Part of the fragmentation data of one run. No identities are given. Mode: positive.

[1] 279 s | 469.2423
95.053: 7.2 / 95.086: 6.1 / 158.043: 7.0 / 183.103: 6.4 / 209.117: 6.1 / 225.168: 7.0 / 247.002: 6.3 / 249.190: 7.4 / 265.128: 7.2 / 281.103: 6.2 / 286.090: 7.6 / 307.139: 9.2 / 316.147: 6.3 / 359.191: 6.6 / 367.239: 7.8 / 385.141: 8.1 / 432.256: 6.6 / 433.256: 6.5 / 455.258: 7.5 / 467.256: 14.1 / 467.286: 7.7 / 469.238: 100.0

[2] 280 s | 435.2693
167.070: 8.1 / 194.092: 8.3 / 198.088: 9.9 / 209.129: 9.5 / 215.120: 9.3 / 223.136: 8.3 / 239.115: 9.0 / 248.126: 8.4 / 263.182: 8.7 / 267.138: 11.0 / 285.138: 9.8 / 286.127: 9.9 / 289.151: 8.6 / 331.220: 9.6 / 362.185: 11.7 / 365.231: 8.4 / 377.226: 8.6 / 398.277: 9.6 / 417.253: 14.2 / 419.262: 10.8 / 433.252: 17.6 / 435.272: 100.0

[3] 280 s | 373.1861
95.047: 7.5 / 111.044: 15.2 / 129.053: 19.2 / 137.057: 8.0 / 155.073: 23.0 / 173.081: 52.5 / 173.115: 9.1 / 174.083: 16.2 / 175.045: 7.1 / 183.105: 8.0 / 201.102: 7.8 / 217.086: 10.9 / 227.142: 12.6 / 237.109: 7.1 / 250.080: 8.4 / 258.093: 6.8 / 267.090: 8.7 / 337.205: 6.8 / 343.111: 8.9 / 353.694: 9.6 / 371.182: 11.4 / 373.184: 100.0

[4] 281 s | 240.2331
97.113: 10.1 / 109.064: 9.0 / 126.044: 11.7 / 139.113: 10.6 / 153.090: 7.9 / 160.201: 12.6 / 163.081: 11.0 / 177.160: 11.7 / 184.087: 9.5 / 184.182: 15.0 / 189.111: 5.7 / 195.097: 10.8 / 197.968: 10.8 / 198.217: 10.1 / 199.104: 15.0 / 206.143: 10.4 / 210.804: 7.3 / 221.924: 9.9 / 227.059: 12.6 / 229.091: 13.2 / 240.233: 100.0

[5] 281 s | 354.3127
107.090: 31.0 / 128.114: 26.8 / 147.040: 29.6 / 163.109: 29.1 / 168.080: 29.1 / 187.108: 26.8 / 191.079: 28.2 / 198.195: 31.4 / 202.103: 33.3 / 259.240: 34.3 / 263.053: 36.2 / 280.199: 31.9 / 287.684: 27.7 / 291.169: 29.6 / 296.185: 26.8 / 307.149: 33.8 / 319.186: 31.0 / 320.259: 99.5 / 321.248: 47.4 / 337.234: 38.5 / 337.284: 32.9 / 354.311: 100.0

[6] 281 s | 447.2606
101.069: 48.5 / 109.102: 43.2 / 115.070: 43.2 / 129.094: 47.0 / 193.122: 57.6 / 195.097: 46.2 / 211.157: 61.3 / 217.132: 43.9 / 229.079: 54.5 / 245.143: 67.4 / 259.139: 44.7 / 273.174: 46.2 / 295.134: 46.2 / 301.217: 45.5 / 307.135: 51.5 / 310.159: 45.5 / 339.126: 44.7 / 381.265: 53.8 / 401.182: 43.9 / 429.248: 56.0 / 429.302: 62.1 / 445.247: 100.0

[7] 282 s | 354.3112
76.048: 43.7 / 93.065: 40.0 / 99.078: 41.5 / 121.097: 40.0 / 159.113: 38.5 / 177.168: 47.4 / 191.098: 51.1 / 206.080: 46.7 / 215.035: 40.0 / 221.172: 47.4 / 277.189: 43.0 / 279.227: 42.2 / 283.745: 39.3 / 293.179: 76.3 / 311.226: 40.7 / 313.230: 42.2 / 317.241: 44.4 / 319.186: 54.1 / 320.263: 73.3 / 324.173: 43.7 / 352.251: 45.9 / 354.313: 100.0

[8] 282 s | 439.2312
108.844: 10.9 / 124.047: 10.7 / 134.059: 10.3 / 141.956: 10.7 / 162.076: 12.4 / 183.138: 10.5 / 193.090: 12.0 / 195.136: 11.8 / 197.157: 10.9 / 225.102: 10.5 / 227.068: 11.8 / 245.144: 12.2 / 245.200: 11.7 / 295.196: 10.9 / 371.190: 11.5 / 403.213: 11.3 / 408.132: 11.7 / 416.229: 10.7 / 419.255: 11.3 / 428.235: 11.8 / 437.254: 50.9 / 439.225: 100.0

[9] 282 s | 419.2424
109.099: 20.2 / 145.065: 19.4 / 172.100: 17.5 / 189.029: 15.1 / 191.073: 15.3 / 228.128: 17.2 / 253.110: 16.4 / 265.146: 28.8 / 291.178: 18.3 / 303.144: 15.1 / 307.150: 20.4 / 316.129: 18.3 / 322.198: 15.9 / 346.177: 20.2 / 347.224: 23.4 / 350.229: 15.1 / 359.134: 17.5 / 399.243: 19.9 / 401.660: 15.1 / 417.225: 15.1 / 417.264: 39.8 / 419.239: 100.0

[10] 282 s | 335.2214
137.102: 20.6 / 149.095: 29.7 / 167.072: 23.3 / 168.064: 18.3 / 171.031: 20.1 / 189.081: 28.8 / 189.103: 20.6 / 218.084: 23.3 / 220.176: 23.3 / 227.059: 21.9 / 252.142: 21.9 / 259.047: 21.9 / 269.081: 17.8 / 269.111: 19.6 / 273.178: 18.7 / 277.103: 23.3 / 293.192: 22.8 / 301.172: 18.7 / 314.069: 26.5 / 333.158: 22.4 / 333.209: 45.7 / 335.222: 100.0

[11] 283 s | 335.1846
93.070: 22.8 / 141.127: 17.7 / 142.110: 15.3 / 151.078: 13.8 / 157.091: 15.6 / 165.090: 16.2 / 171.013: 14.7 / 188.111: 13.8 / 207.033: 14.4 / 211.084: 20.4 / 220.188: 22.8 / 237.106: 20.1 / 252.066: 18.9 / 258.096: 18.6 / 275.178: 14.1 / 291.141: 15.6 / 310.202: 18.3 / 315.147: 16.5 / 317.145: 16.8 / 317.202: 14.1 / 333.164: 18.9 / 335.185: 100.0

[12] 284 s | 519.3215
133.084: 11.4 / 153.088: 10.6 / 167.103: 10.3 / 190.120: 10.3 / 192.079: 10.6 / 226.145: 10.6 / 228.137: 10.6 / 277.126: 10.4 / 279.124: 11.2 / 347.215: 12.1 / 355.129: 13.0 / 369.929: 10.4 / 376.168: 11.4 / 393.211: 12.1 / 443.243: 11.7 / 459.019: 10.4 / 461.273: 18.6 / 488.973: 12.4 / 498.495: 13.0 / 517.310: 20.5 / 517.370: 10.4 / 519.328: 100.0

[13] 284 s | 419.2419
90.061: 19.2 / 99.078: 18.0 / 109.108: 20.1 / 125.095: 18.6 / 136.043: 19.5 / 176.078: 23.7 / 181.081: 18.9 / 187.092: 17.7 / 200.161: 18.3 / 227.132: 32.7 / 229.149: 19.2 / 233.118: 17.7 / 245.140: 33.3 / 267.131: 22.2 / 289.092: 18.0 / 305.143: 19.8 / 344.698: 22.2 / 357.187: 18.6 / 372.168: 18.9 / 381.234: 21.0 / 417.260: 25.5 / 419.240: 100.0

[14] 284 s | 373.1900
125.134: 29.3 / 155.106: 32.5 / 162.084: 39.8 / 165.092: 29.3 / 171.102: 29.3 / 179.070: 38.2 / 189.084: 28.8 / 192.996: 30.9 / 234.146: 29.8 / 239.112: 30.4 / 278.217: 30.4 / 283.091: 28.8 / 291.199: 31.9 / 316.678: 33.0 / 329.122: 33.0 / 342.691: 32.5 / 351.127: 32.5 / 351.653: 33.5 / 353.215: 31.4 / 371.190: 30.4 / 371.335: 30.9 / 373.188: 100.0

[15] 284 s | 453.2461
105.069: 11.5 / 123.030: 11.3 / 171.154: 13.8 / 223.017: 12.9 / 228.143: 11.5 / 267.114: 10.8 / 281.089: 11.0 / 282.178: 12.9 / 296.195: 13.0 / 302.213: 11.2 / 315.280: 12.3 / 326.089: 12.9 / 339.203: 14.6 / 353.155: 12.1 / 400.194: 12.3 / 417.318: 12.7 / 421.749: 14.7 / 435.299: 11.7 / 437.250: 13.8 / 451.307: 25.9 / 451.364: 12.3 / 453.241: 100.0

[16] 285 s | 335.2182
97.064: 25.7 / 101.057: 21.5 / 109.102: 22.4 / 121.102: 25.3 / 125.114: 27.4 / 137.062: 45.1 / 149.071: 27.4 / 184.096: 24.5 / 193.117: 21.5 / 215.102: 26.2 / 231.077: 39.2 / 237.116: 24.5 / 254.112: 34.2 / 256.121: 27.4 / 263.115: 26.2 / 293.133: 25.7 / 305.182: 22.8 / 313.147: 25.3 / 319.201: 24.5 / 319.243: 21.9 / 333.209: 22.4 / 335.218: 100.0

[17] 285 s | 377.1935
99.082: 17.8 / 123.114: 25.1 / 133.098: 17.8 / 135.123: 22.3 / 139.052: 18.1 / 181.121: 24.0 / 183.117: 18.1 / 185.134: 18.1 / 193.079: 19.9 / 205.130: 18.8 / 211.093: 30.3 / 235.167: 21.9 / 239.173: 19.9 / 253.099: 18.8 / 311.152: 19.2 / 335.221: 24.4 / 342.190: 19.5 / 343.100: 24.0 / 346.381: 18.5 / 375.230: 20.6 / 375.256: 28.2 / 377.195: 100.0

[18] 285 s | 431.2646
161.097: 46.7 / 171.096: 45.3 / 181.049: 42.4 / 205.085: 51.9 / 213.084: 43.1 / 217.077: 52.6 / 227.125: 71.5 / 243.161: 63.5 / 244.139: 41.6 / 245.142: 100.0 / 263.082: 49.6 / 267.204: 43.1 / 272.143: 41.6 / 307.201: 47.5 / 379.173: 48.9 / 380.174: 50.4 / 387.218: 48.9 / 395.304: 42.4 / 396.242: 42.4 / 399.298: 46.7 / 415.220: 60.6 / 415.254: 67.2

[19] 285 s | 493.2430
109.037: 10.7 / 141.099: 10.4 / 163.071: 10.9 / 181.097: 10.6 / 191.142: 10.6 / 191.181: 12.0 / 198.857: 10.4 / 221.151: 10.7 / 223.102: 10.4 / 225.072: 11.3 / 229.142: 10.2 / 245.107: 11.7 / 249.110: 10.6 / 267.115: 17.5 / 268.201: 11.3 / 270.055: 11.8 / 301.117: 10.2 / 343.081: 10.4 / 474.235: 11.1 / 491.223: 10.9 / 491.281: 16.9 / 493.239: 100.0

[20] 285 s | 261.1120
135.119: 31.2 / 141.097: 22.0 / 153.054: 23.4 / 155.104: 18.8 / 177.158: 22.0 / 184.085: 22.9 / 194.117: 24.3 / 201.087: 19.3 / 216.966: 29.8 / 221.113: 25.2 / 237.959: 17.9 / 249.089: 30.3 / 261.113: 100.0

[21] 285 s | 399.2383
95.047: 81.6 / 99.088: 68.5 / 105.075: 92.1 / 109.100: 71.0 / 112.080: 77.6 / 125.100: 73.7 / 133.109: 80.3 / 147.122: 82.9 / 151.075: 68.5 / 162.101: 69.8 / 183.092: 100.0 / 212.101: 69.8 / 231.053: 69.8 / 239.087: 84.2 / 242.119: 84.2 / 263.165: 73.7 / 269.075: 84.2 / 363.128: 88.2 / 365.171: 97.4 / 365.230: 89.5 / 371.167: 77.6 / 397.673: 72.4

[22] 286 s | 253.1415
95.084: 18.0 / 97.099: 14.1 / 109.106: 14.8 / 115.079: 16.6 / 125.103: 19.4 / 134.945: 14.8 / 135.080: 17.3 / 141.175: 17.0 / 159.120: 11.0 / 161.100: 5.7 / 163.076: 22.3 / 165.098: 19.4 / 177.086: 19.8 / 178.129: 17.3 / 189.092: 11.3 / 194.103: 5.7 / 196.063: 15.2 / 210.077: 16.3 / 220.099: 11.0 / 241.033: 11.3 / 244.145: 8.5 / 253.142: 100.0

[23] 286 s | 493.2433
137.092: 10.3 / 145.041: 10.3 / 165.123: 10.7 / 173.131: 10.8 / 218.161: 10.5 / 249.112: 42.0 / 267.123: 15.1 / 269.212: 10.3 / 303.176: 11.2 / 305.137: 20.3 / 306.130: 11.9 / 319.197: 15.9 / 332.210: 13.7 / 406.734: 11.4 / 417.262: 13.0 / 450.772: 10.7 / 451.165: 12.5 / 475.261: 14.9 / 491.277: 17.6 / 491.304: 16.6 / 491.715: 11.0 / 493.242: 100.0

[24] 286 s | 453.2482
140.120: 13.7 / 143.082: 17.7 / 159.113: 15.4 / 165.092: 13.9 / 171.094: 13.4 / 198.117: 15.7 / 201.117: 16.9 / 210.137: 14.2 / 225.111: 14.4 / 227.136: 16.2 / 309.232: 15.2 / 345.201: 13.7 / 365.168: 15.9 / 389.238: 15.4 / 412.154: 17.9 / 415.263: 15.7 / 428.240: 13.7 / 437.298: 14.9 / 450.297: 17.2 / 451.222: 22.6 / 451.265: 40.3 / 453.243: 100.0

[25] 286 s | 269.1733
83.053: 11.3 / 97.062: 9.6 / 105.075: 17.6 / 111.083: 10.5 / 133.063: 10.3 / 137.132: 11.7 / 156.095: 13.6 / 171.099: 23.9 / 182.068: 10.5 / 188.024: 12.4 / 205.194: 10.9 / 223.132: 34.6 / 224.131: 9.9 / 229.239: 13.8 / 235.247: 10.7 / 237.107: 14.3 / 242.943: 10.3 / 243.124: 10.7 / 253.145: 9.9 / 260.131: 12.0 / 267.136: 10.9 / 269.173: 100.0

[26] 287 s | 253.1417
109.029: 39.1 / 123.081: 40.6 / 131.000: 33.8 / 140.082: 40.6 / 141.092: 32.3 / 150.814: 38.4 / 172.085: 33.1 / 181.124: 33.1 / 188.103: 42.1 / 191.040: 30.1 / 194.075: 36.1 / 195.180: 45.9 / 206.083: 42.1 / 210.123: 29.3 / 211.105: 54.9 / 217.156: 42.1 / 223.106: 58.6 / 224.091: 36.8 / 227.218: 48.9 / 235.174: 39.8 / 242.134: 38.4 / 253.144: 100.0

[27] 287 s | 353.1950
99.080: 9.0 / 111.115: 9.4 / 119.086: 11.9 / 121.036: 9.7 / 125.095: 9.6 / 155.106: 8.7 / 165.169: 9.4 / 209.117: 9.9 / 217.112: 11.5 / 225.075: 10.1 / 239.170: 9.4 / 265.155: 11.2 / 271.122: 9.0 / 276.269: 8.7 / 281.113: 11.9 / 286.083: 9.4 / 311.307: 12.2 / 321.134: 9.9 / 334.237: 11.2 / 351.223: 22.5 / 351.269: 14.3 / 353.193: 100.0

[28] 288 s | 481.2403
123.041: 18.9 / 147.078: 15.5 / 147.117: 19.9 / 186.110: 16.3 / 191.150: 16.3 / 193.084: 16.6 / 203.148: 21.8 / 209.149: 15.5 / 211.096: 15.0 / 213.047: 16.3 / 237.151: 15.8 / 249.160: 19.2 / 310.170: 16.1 / 315.121: 18.9 / 403.249: 17.4 / 408.739: 17.6 / 421.217: 16.3 / 437.220: 15.3 / 463.165: 16.6 / 479.258: 24.1 / 479.352: 28.2 / 481.245: 100.0

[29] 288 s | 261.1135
112.086: 56.1 / 121.104: 36.4 / 145.060: 78.8 / 174.098: 66.7 / 185.088: 81.9 / 201.122: 59.1 / 207.079: 77.3 / 217.098: 84.9 / 218.102: 100.0 / 233.045: 80.3 / 243.129: 71.2 / 255.080: 53.0 / 255.131: 100.0

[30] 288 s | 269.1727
95.049: 14.8 / 112.118: 20.6 / 119.093: 15.9 / 150.992: 14.6 / 155.122: 17.2 / 176.985: 18.0 / 179.057: 15.6 / 188.056: 18.2 / 189.059: 15.6 / 207.116: 17.7 / 218.099: 18.0 / 223.131: 80.5 / 224.136: 29.2 / 233.145: 15.4 / 235.175: 15.6 / 237.109: 15.4 / 238.103: 14.6 / 240.909: 14.3 / 250.111: 15.9 / 251.173: 15.4 / 258.111: 17.4 / 269.175: 100.0

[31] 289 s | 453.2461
95.084: 8.2 / 115.079: 8.3 / 123.048: 8.5 / 123.081: 8.2 / 175.161: 8.7 / 183.106: 9.4 / 209.111: 10.2 / 223.145: 9.3 / 225.150: 8.2 / 227.135: 9.7 / 249.096: 8.8 / 251.211: 8.2 / 253.139: 9.9 / 335.231: 8.2 / 358.652: 8.3 / 370.232: 8.2 / 410.156: 9.7 / 412.841: 9.9 / 435.240: 8.5 / 451.252: 19.2 / 451.300: 12.4 / 453.247: 100.0

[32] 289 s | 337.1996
123.010: 37.0 / 143.111: 24.3 / 179.150: 23.8 / 190.098: 26.0 / 209.083: 28.7 / 213.134: 26.5 / 217.042: 27.6 / 219.179: 29.3 / 223.097: 23.8 / 237.183: 29.8 / 273.184: 26.0 / 278.091: 26.0 / 279.210: 26.5 / 289.141: 29.8 / 293.136: 35.4 / 295.127: 25.4 / 317.269: 24.3 / 321.253: 29.3 / 335.150: 24.9 / 335.228: 40.9 / 335.263: 41.4 / 337.199: 100.0

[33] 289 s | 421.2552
127.112: 7.9 / 160.005: 8.5 / 173.120: 7.6 / 189.089: 17.7 / 189.128: 7.6 / 199.129: 7.2 / 211.151: 8.7 / 217.140: 7.5 / 228.188: 10.0 / 228.980: 9.4 / 301.179: 9.4 / 303.155: 17.5 / 312.161: 7.8 / 319.178: 11.0 / 321.199: 8.7 / 333.204: 7.3 / 341.241: 7.5 / 376.216: 13.9 / 405.266: 9.4 / 419.240: 28.0 / 419.361: 7.5 / 421.256: 100.0

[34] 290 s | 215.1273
79.054: 34.5 / 101.059: 46.9 / 105.056: 100.0 / 114.037: 47.8 / 116.106: 51.3 / 121.099: 50.4 / 137.127: 33.6 / 166.058: 63.7 / 184.869: 12.4 / 185.039: 60.2 / 185.093: 73.4 / 187.116: 10.6 / 191.924: 53.1 / 197.103: 38.1 / 197.154: 53.1

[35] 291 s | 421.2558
135.082: 14.7 / 157.068: 14.2 / 159.110: 15.7 / 165.133: 16.7 / 167.039: 16.5 / 205.087: 14.7 / 212.100: 13.5 / 219.140: 14.2 / 235.140: 14.7 / 271.171: 17.2 / 283.178: 14.7 / 327.157: 15.5 / 335.161: 13.3 / 349.202: 14.7 / 359.183: 23.1 / 366.702: 14.7 / 385.219: 16.0 / 402.260: 14.0 / 403.209: 23.3 / 419.232: 25.8 / 419.268: 24.6 / 421.255: 100.0

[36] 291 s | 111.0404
79.018: 53.3 / 91.027: 53.3 / 91.058: 42.1 / 97.024: 48.6 / 98.009: 54.2 / 99.123: 14.0 / 100.005: 100.0 / 102.033: 52.3 / 106.993: 14.0 / 109.018: 58.0

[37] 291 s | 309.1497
107.048: 23.9 / 133.063: 13.1 / 137.059: 23.4 / 147.079: 9.4 / 149.061: 10.2 / 161.058: 10.8 / 162.066: 17.0 / 163.073: 14.7 / 175.076: 8.7 / 175.116: 7.9 / 209.062: 13.3 / 229.085: 11.5 / 235.077: 9.4 / 249.120: 13.1 / 252.955: 7.9 / 259.120: 13.3 / 260.117: 8.2 / 267.102: 11.9 / 291.200: 9.2 / 292.198: 8.6 / 292.232: 7.9 / 309.149: 100.0

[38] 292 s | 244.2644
85.100: 7.6 / 109.099: 6.7 / 138.105: 8.7 / 172.043: 11.0 / 182.132: 7.6 / 184.998: 6.9 / 189.119: 8.2 / 190.095: 7.2 / 200.054: 10.5 / 201.069: 9.5 / 207.136: 7.9 / 209.048: 6.6 / 212.187: 2.3 / 222.082: 4.9 / 222.743: 3.4 / 225.156: 6.4 / 233.087: 8.2 / 241.122: 8.5 / 244.262: 100.0

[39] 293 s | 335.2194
99.078: 21.9 / 122.109: 24.3 / 125.022: 25.1 / 125.103: 25.1 / 178.995: 21.9 / 184.106: 24.7 / 188.084: 24.7 / 200.116: 22.3 / 209.080: 21.1 / 217.051: 21.9 / 229.182: 22.3 / 253.899: 27.5 / 261.149: 23.9 / 262.121: 23.9 / 267.087: 22.7 / 305.143: 23.9 / 306.159: 29.1 / 314.168: 39.0 / 315.185: 22.3 / 317.170: 21.1 / 333.178: 22.7 / 335.217: 100.0

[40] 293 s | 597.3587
139.040: 15.2 / 181.084: 16.9 / 183.112: 15.4 / 215.117: 15.2 / 263.079: 17.6 / 279.144: 14.7 / 282.061: 16.1 / 291.212: 15.4 / 349.172: 16.4 / 360.255: 15.7 / 386.740: 18.1 / 417.200: 14.7 / 527.329: 17.1 / 530.130: 15.4 / 535.286: 14.7 / 539.191: 15.2 / 565.357: 14.9 / 580.376: 15.4 / 581.316: 18.3 / 594.849: 16.4 / 595.337: 50.1 / 597.359: 100.0

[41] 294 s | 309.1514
117.072: 31.0 / 125.138: 30.0 / 147.071: 32.0 / 149.057: 30.5 / 159.075: 33.0 / 161.066: 29.0 / 162.067: 53.5 / 171.103: 30.5 / 227.074: 32.0 / 229.094: 44.5 / 230.138: 29.0 / 231.111: 31.5 / 247.049: 30.0 / 260.124: 33.0 / 265.214: 29.0 / 267.118: 29.0 / 269.137: 37.5 / 277.159: 32.0 / 289.151: 29.5 / 291.197: 36.0 / 307.185: 39.5 / 309.150: 100.0

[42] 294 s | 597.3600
117.089: 21.1 / 123.052: 18.9 / 148.091: 15.4 / 165.103: 16.4 / 175.131: 37.8 / 200.122: 15.2 / 204.074: 15.9 / 243.148: 14.4 / 249.118: 14.2 / 279.157: 17.2 / 311.149: 14.7 / 347.189: 14.9 / 385.266: 14.7 / 433.221: 14.7 / 537.146: 14.7 / 562.569: 17.7 / 563.258: 14.7 / 594.338: 23.9 / 595.289: 20.2 / 595.327: 54.7 / 595.344: 18.9 / 597.357: 100.0

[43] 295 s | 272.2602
95.053: 41.8 / 98.108: 52.7 / 105.053: 41.8 / 109.027: 44.6 / 111.115: 53.6 / 137.099: 63.6 / 155.106: 42.7 / 176.076: 59.1 / 177.163: 51.8 / 179.145: 70.9 / 183.173: 51.8 / 193.203: 69.1 / 197.053: 45.5 / 200.079: 63.6 / 201.088: 45.5 / 209.100: 64.6 / 219.138: 51.8 / 219.182: 52.7 / 245.151: 66.4 / 253.120: 66.4 / 254.258: 53.6 / 272.257: 100.0

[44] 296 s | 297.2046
83.089: 12.2 / 99.056: 12.4 / 99.082: 13.7 / 129.056: 12.8 / 155.106: 12.8 / 157.091: 13.5 / 175.108: 14.9 / 177.128: 11.9 / 177.171: 12.4 / 179.139: 13.7 / 180.067: 11.9 / 187.157: 14.2 / 200.037: 14.6 / 202.196: 14.2 / 229.046: 12.2 / 239.238: 12.8 / 279.195: 11.9 / 279.233: 23.4 / 279.270: 14.9 / 281.224: 13.3 / 294.099: 13.3 / 297.202: 100.0

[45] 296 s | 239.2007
85.098: 38.7 / 91.058: 75.3 / 95.088: 70.9 / 97.070: 50.5 / 103.059: 67.7 / 123.083: 58.0 / 127.145: 52.7 / 133.102: 61.3 / 163.073: 100.0 / 165.120: 52.7 / 175.111: 52.7 / 177.163: 47.3 / 181.081: 43.0 / 185.039: 53.8 / 195.077: 59.1 / 198.060: 51.6 / 211.210: 58.0 / 221.054: 45.2 / 221.184: 50.5 / 223.097: 55.9 / 223.133: 48.4 / 223.160: 64.5

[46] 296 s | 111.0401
78.999: 48.8 / 79.018: 47.3 / 79.105: 8.5 / 84.946: 38.8 / 87.005: 17.1 / 88.003: 100.0 / 88.024: 43.4 / 90.009: 41.1 / 91.031: 43.4 / 91.998: 50.4 / 96.012: 54.2 / 97.007: 44.2 / 99.009: 65.9 / 100.011: 48.1 / 101.013: 34.1 / 109.020: 49.6

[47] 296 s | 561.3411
88.868: 26.6 / 109.064: 24.3 / 210.108: 32.8 / 213.110: 43.6 / 227.125: 25.5 / 231.120: 35.9 / 233.115: 36.7 / 235.109: 24.3 / 251.116: 24.7 / 299.207: 23.2 / 335.143: 23.2 / 337.121: 24.7 / 346.218: 27.8 / 447.273: 29.7 / 497.331: 25.9 / 510.000: 32.8 / 527.274: 26.2 / 540.344: 25.1 / 543.335: 34.0 / 544.325: 30.1 / 559.253: 31.7 / 559.327: 100.0

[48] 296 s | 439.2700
101.097: 31.7 / 131.053: 30.0 / 153.132: 32.8 / 179.118: 33.3 / 183.942: 30.6 / 200.158: 28.9 / 202.035: 27.8 / 209.149: 28.9 / 236.145: 31.1 / 258.198: 29.4 / 279.097: 30.0 / 279.151: 31.7 / 285.130: 47.2 / 305.084: 38.3 / 316.667: 32.8 / 379.165: 28.3 / 379.208: 29.4 / 385.684: 31.1 / 405.298: 28.3 / 421.205: 55.5 / 437.251: 100.0 / 439.264: 98.9

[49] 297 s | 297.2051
97.066: 34.8 / 119.084: 47.6 / 133.070: 50.5 / 150.028: 46.1 / 150.137: 27.0 / 153.122: 26.0 / 175.110: 29.9 / 187.094: 35.8 / 209.117: 34.8 / 211.073: 26.5 / 218.116: 27.4 / 233.239: 31.4 / 239.235: 27.4 / 249.121: 33.8 / 255.102: 35.8 / 266.125: 36.3 / 275.135: 32.3 / 278.213: 29.4 / 279.229: 59.3 / 280.235: 30.4 / 289.174: 30.9 / 297.203: 100.0

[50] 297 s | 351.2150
109.068: 15.4 / 123.041: 18.5 / 163.111: 19.1 / 164.084: 17.3 / 205.121: 16.4 / 216.919: 16.1 / 224.130: 17.6 / 242.121: 15.4 / 245.066: 15.4 / 253.281: 15.4 / 272.162: 19.1 / 273.099: 23.5 / 293.202: 18.5 / 297.134: 18.8 / 303.061: 16.7 / 308.217: 18.2 / 309.161: 23.1 / 333.216: 17.0 / 334.684: 21.6 / 342.105: 18.8 / 349.186: 30.2 / 351.215: 100.0

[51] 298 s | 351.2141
86.955: 14.7 / 107.082: 14.3 / 109.106: 16.1 / 169.087: 13.8 / 172.152: 15.4 / 211.090: 15.4 / 224.165: 11.6 / 251.132: 12.6 / 256.114: 14.7 / 258.106: 15.2 / 260.098: 16.6 / 265.165: 16.6 / 293.105: 16.1 / 305.213: 12.6 / 312.217: 16.1 / 315.216: 12.4 / 318.657: 17.1 / 335.216: 14.7 / 349.194: 33.3 / 349.234: 20.0 / 349.243: 27.3 / 351.215: 100.0

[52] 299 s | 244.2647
97.066: 10.7 / 105.067: 9.4 / 109.114: 11.1 / 134.996: 8.9 / 149.103: 5.9 / 152.114: 11.4 / 154.050: 2.0 / 154.992: 7.2 / 158.985: 6.5 / 171.102: 9.1 / 186.010: 4.9 / 197.148: 11.4 / 202.958: 8.5 / 203.148: 6.8 / 204.134: 5.0 / 208.180: 8.6 / 212.083: 11.1 / 222.099: 8.9 / 226.191: 7.8 / 226.256: 4.6 / 233.109: 10.9 / 244.265: 100.0

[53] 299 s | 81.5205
79.019: 100.0 / 79.523: 47.4

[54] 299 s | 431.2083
109.104: 11.4 / 115.074: 10.2 / 133.066: 100.0 / 134.065: 22.6 / 167.103: 11.6 / 181.097: 10.2 / 198.041: 10.4 / 207.133: 10.5 / 217.089: 17.4 / 279.120: 16.8 / 297.135: 67.5 / 298.133: 21.9 / 339.078: 11.9 / 345.160: 10.5 / 353.192: 10.7 / 361.219: 14.6 / 362.177: 10.5 / 365.221: 11.1 / 370.668: 12.3 / 395.181: 12.3 / 407.259: 14.2 / 429.225: 21.1

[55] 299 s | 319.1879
83.025: 27.5 / 121.099: 24.7 / 125.101: 29.2 / 139.010: 23.0 / 155.110: 37.1 / 165.090: 24.2 / 181.121: 27.0 / 201.133: 23.6 / 204.179: 29.2 / 206.115: 39.9 / 228.146: 24.7 / 249.187: 27.5 / 255.150: 25.9 / 267.051: 24.2 / 273.191: 23.6 / 277.187: 29.8 / 281.152: 24.2 / 288.123: 32.6 / 298.175: 37.6 / 299.151: 27.0 / 317.165: 29.8 / 319.184: 100.0

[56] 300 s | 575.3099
121.064: 45.3 / 193.119: 95.3 / 195.041: 48.7 / 227.124: 62.0 / 229.136: 42.7 / 277.182: 42.0 / 330.177: 50.0 / 375.208: 40.0 / 378.212: 44.7 / 383.206: 40.7 / 387.224: 46.7 / 394.686: 39.3 / 415.198: 40.7 / 502.287: 39.3 / 525.292: 40.7 / 539.293: 66.0 / 541.321: 41.3 / 541.348: 40.7 / 547.070: 49.3 / 558.271: 53.3 / 573.297: 100.0 / 575.317: 89.4

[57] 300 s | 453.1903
85.074: 30.5 / 107.088: 29.5 / 109.101: 35.8 / 123.094: 29.0 / 157.086: 29.5 / 167.077: 32.1 / 173.094: 29.0 / 184.074: 29.0 / 199.118: 29.0 / 230.122: 38.9 / 251.167: 33.2 / 259.053: 30.5 / 271.093: 29.0 / 393.300: 30.5 / 409.757: 29.5 / 433.273: 30.0 / 443.278: 31.1 / 449.256: 29.5 / 450.223: 31.1 / 450.252: 33.7 / 451.266: 37.9 / 453.185: 100.0

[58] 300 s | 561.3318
171.102: 23.6 / 193.120: 20.7 / 213.107: 41.2 / 227.130: 46.1 / 231.130: 41.5 / 235.170: 25.1 / 245.133: 24.1 / 373.223: 27.0 / 383.209: 21.8 / 387.231: 20.7 / 401.216: 35.2 / 419.236: 26.7 / 445.266: 21.5 / 475.074: 21.5 / 525.301: 45.1 / 528.019: 21.2 / 543.318: 44.0 / 544.316: 26.2 / 545.312: 22.8 / 559.279: 26.4 / 559.325: 51.0 / 561.339: 100.0

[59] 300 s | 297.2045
147.076: 37.0 / 150.130: 27.6 / 181.126: 28.1 / 189.078: 35.4 / 189.163: 29.7 / 193.081: 27.1 / 208.117: 30.2 / 209.100: 28.6 / 224.118: 27.1 / 233.194: 31.2 / 242.060: 40.1 / 251.205: 27.6 / 254.105: 32.8 / 255.160: 37.5 / 257.251: 29.7 / 261.191: 30.7 / 275.262: 28.6 / 279.144: 29.7 / 279.234: 51.0 / 295.151: 28.6 / 295.193: 28.6 / 297.203: 100.0

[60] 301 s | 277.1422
81.071: 8.9 / 95.089: 11.3 / 99.985: 12.3 / 125.127: 7.3 / 129.094: 8.3 / 163.147: 10.5 / 169.976: 12.5 / 177.110: 6.3 / 180.987: 9.9 / 193.056: 9.9 / 193.197: 6.9 / 197.050: 9.9 / 208.162: 5.1 / 217.165: 10.1 / 219.070: 7.5 / 229.028: 6.5 / 229.989: 12.3 / 235.039: 10.7 / 235.118: 8.9 / 236.001: 10.9 / 257.131: 11.1 / 277.139: 100.0

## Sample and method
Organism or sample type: Homo sapiens
Mass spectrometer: maXis
Time: 4 months after first collection (Time2)
Method: maXis Impact, ESI positive
Material: phone surface swab
Extract: ethanol-water (1:1)
Data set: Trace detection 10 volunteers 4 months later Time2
